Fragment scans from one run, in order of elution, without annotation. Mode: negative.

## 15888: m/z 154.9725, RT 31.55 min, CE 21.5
58.990 | 111
60.986 | 231
68.994 | 149
111.080 | 39
112.984 | 1000

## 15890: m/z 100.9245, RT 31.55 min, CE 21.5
99.924 | 375
100.924 | 506
100.932 | 958
100.945 | 1000

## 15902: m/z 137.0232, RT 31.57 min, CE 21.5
71.031 | 521
71.035 | 519
93.033 | 1000
93.044 | 730
137.023 | 833

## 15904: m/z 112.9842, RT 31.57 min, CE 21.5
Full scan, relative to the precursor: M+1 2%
68.994 | 1000
112.984 | 97

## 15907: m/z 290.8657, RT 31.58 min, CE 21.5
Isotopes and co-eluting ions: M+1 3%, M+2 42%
164.888 | 122
258.876 | 1000
290.866 | 36

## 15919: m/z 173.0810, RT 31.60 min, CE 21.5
59.012 | 150
76.957 | 108
78.953 | 141
99.925 | 91
111.080 | 614
112.984 | 289
129.879 | 93
132.951 | 88
142.129 | 73
173.081 | 1000

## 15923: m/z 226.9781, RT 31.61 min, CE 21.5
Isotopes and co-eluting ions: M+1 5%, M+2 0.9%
68.994 | 75
112.984 | 1000

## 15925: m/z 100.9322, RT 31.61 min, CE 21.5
78.062 | 18
100.932 | 1000

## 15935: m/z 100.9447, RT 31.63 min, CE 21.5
85.936 | 17
100.945 | 1000

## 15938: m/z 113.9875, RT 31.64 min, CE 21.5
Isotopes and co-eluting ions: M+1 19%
59.049 | 43
68.994 | 1000
69.998 | 890
113.987 | 215

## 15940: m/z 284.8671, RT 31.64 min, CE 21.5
112.984 | 152
158.889 | 113
252.877 | 1000
284.868 | 32

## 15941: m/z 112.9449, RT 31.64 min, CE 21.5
68.994 | 1000

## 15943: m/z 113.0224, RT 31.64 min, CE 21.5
68.994 | 1000

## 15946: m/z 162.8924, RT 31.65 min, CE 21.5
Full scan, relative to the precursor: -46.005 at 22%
118.991 | 96
119.049 | 63
162.893 | 1000

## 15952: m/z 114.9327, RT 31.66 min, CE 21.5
68.994 | 843
71.012 | 49
97.930 | 61
99.924 | 413
114.933 | 1000

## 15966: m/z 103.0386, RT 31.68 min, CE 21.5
57.033 | 1000
57.487 | 65
59.049 | 353
65.454 | 73
70.361 | 535
73.252 | 86
87.600 | 76
90.237 | 69
103.039 | 219

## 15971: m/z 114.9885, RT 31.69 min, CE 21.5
68.994 | 1000
97.930 | 161
99.924 | 764
114.988 | 109

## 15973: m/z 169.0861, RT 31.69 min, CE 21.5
64.008 | 45
71.049 | 97
125.096 | 1000
134.864 | 71
134.893 | 76
151.086 | 50
169.086 | 334

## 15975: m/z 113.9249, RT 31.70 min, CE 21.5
59.049 | 39
68.994 | 1000
69.998 | 892
70.017 | 155
113.925 | 224

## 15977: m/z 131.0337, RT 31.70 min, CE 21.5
71.028 | 301
71.033 | 900
71.036 | 364
85.064 | 667
87.044 | 930
93.949 | 225
99.924 | 418
107.001 | 236
113.925 | 1000
131.034 | 484

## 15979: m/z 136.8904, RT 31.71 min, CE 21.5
89.025 | 18
93.033 | 140
93.044 | 115
93.050 | 22
98.108 | 20
136.890 | 1000

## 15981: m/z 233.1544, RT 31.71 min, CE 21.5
91.910 | 20
112.984 | 176
137.003 | 38
138.999 | 573
157.884 | 47
158.892 | 54
159.892 | 31
178.038 | 22
188.942 | 96
200.939 | 168
201.940 | 167
233.154 | 1000

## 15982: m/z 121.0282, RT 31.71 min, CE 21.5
55.213 | 28
57.162 | 34
57.434 | 28
61.987 | 37
70.033 | 307
82.320 | 30
97.266 | 37
114.368 | 30
121.028 | 1000

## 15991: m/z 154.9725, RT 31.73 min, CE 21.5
58.990 | 105
60.986 | 260
68.994 | 169
112.984 | 1000

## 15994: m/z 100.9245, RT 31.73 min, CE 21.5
99.924 | 363
100.925 | 513
100.932 | 1000
100.945 | 965
101.023 | 16

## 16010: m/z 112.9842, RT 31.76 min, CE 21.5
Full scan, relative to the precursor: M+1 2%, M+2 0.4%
68.994 | 1000
112.984 | 97

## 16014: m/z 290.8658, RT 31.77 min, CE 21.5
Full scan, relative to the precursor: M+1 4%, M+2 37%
164.888 | 90
258.876 | 1000

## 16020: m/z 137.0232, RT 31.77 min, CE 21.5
93.033 | 928
93.044 | 783
110.017 | 145
137.023 | 1000

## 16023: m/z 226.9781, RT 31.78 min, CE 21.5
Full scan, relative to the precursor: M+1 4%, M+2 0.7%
68.994 | 74
112.984 | 1000

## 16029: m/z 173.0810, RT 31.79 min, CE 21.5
59.012 | 123
61.009 | 66
76.957 | 105
78.953 | 107
111.080 | 566
112.984 | 264
129.878 | 136
171.050 | 63
173.081 | 1000

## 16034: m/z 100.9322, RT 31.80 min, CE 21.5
99.924 | 388
100.925 | 492
100.932 | 1000
100.945 | 884

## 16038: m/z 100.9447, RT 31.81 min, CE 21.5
50.024 | 17
70.098 | 144
73.906 | 17
96.936 | 17
100.945 | 1000

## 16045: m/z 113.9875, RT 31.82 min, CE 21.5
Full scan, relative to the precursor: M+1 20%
59.049 | 43
68.994 | 1000
69.998 | 888
113.988 | 150

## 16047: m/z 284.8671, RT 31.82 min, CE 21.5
112.984 | 165
158.889 | 124
252.877 | 1000
284.867 | 57

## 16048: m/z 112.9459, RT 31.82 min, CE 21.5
68.994 | 1000

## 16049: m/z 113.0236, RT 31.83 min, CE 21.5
68.994 | 1000

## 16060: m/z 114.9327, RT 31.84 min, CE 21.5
54.024 | 43
57.993 | 42
68.994 | 902
97.930 | 125
99.924 | 373
114.933 | 1000

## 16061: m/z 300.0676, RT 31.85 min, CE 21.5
112.984 | 1000
118.923 | 34
154.129 | 40
187.941 | 74
211.939 | 117
231.931 | 79
243.929 | 99
255.929 | 298
261.893 | 82
263.889 | 95

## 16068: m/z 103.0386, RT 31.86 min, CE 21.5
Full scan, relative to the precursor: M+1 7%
50.940 | 60
57.033 | 1000
59.049 | 291
61.987 | 60
103.039 | 172

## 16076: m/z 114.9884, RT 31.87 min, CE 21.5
53.920 | 43
68.994 | 1000
71.049 | 58
97.930 | 75
99.924 | 592
114.988 | 124

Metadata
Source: Solanum lycopersicum
Mass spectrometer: Thermo Q Exactive Plus Orbitrap
Preparation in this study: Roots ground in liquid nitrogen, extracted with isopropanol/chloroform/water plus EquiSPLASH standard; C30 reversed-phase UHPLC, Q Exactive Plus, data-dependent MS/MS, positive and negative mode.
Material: roots
Method: C30 reversed phase, negative mode
Treatment: control (no waterlogging)
Extract: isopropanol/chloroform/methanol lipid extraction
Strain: Moneymaker
Dataset: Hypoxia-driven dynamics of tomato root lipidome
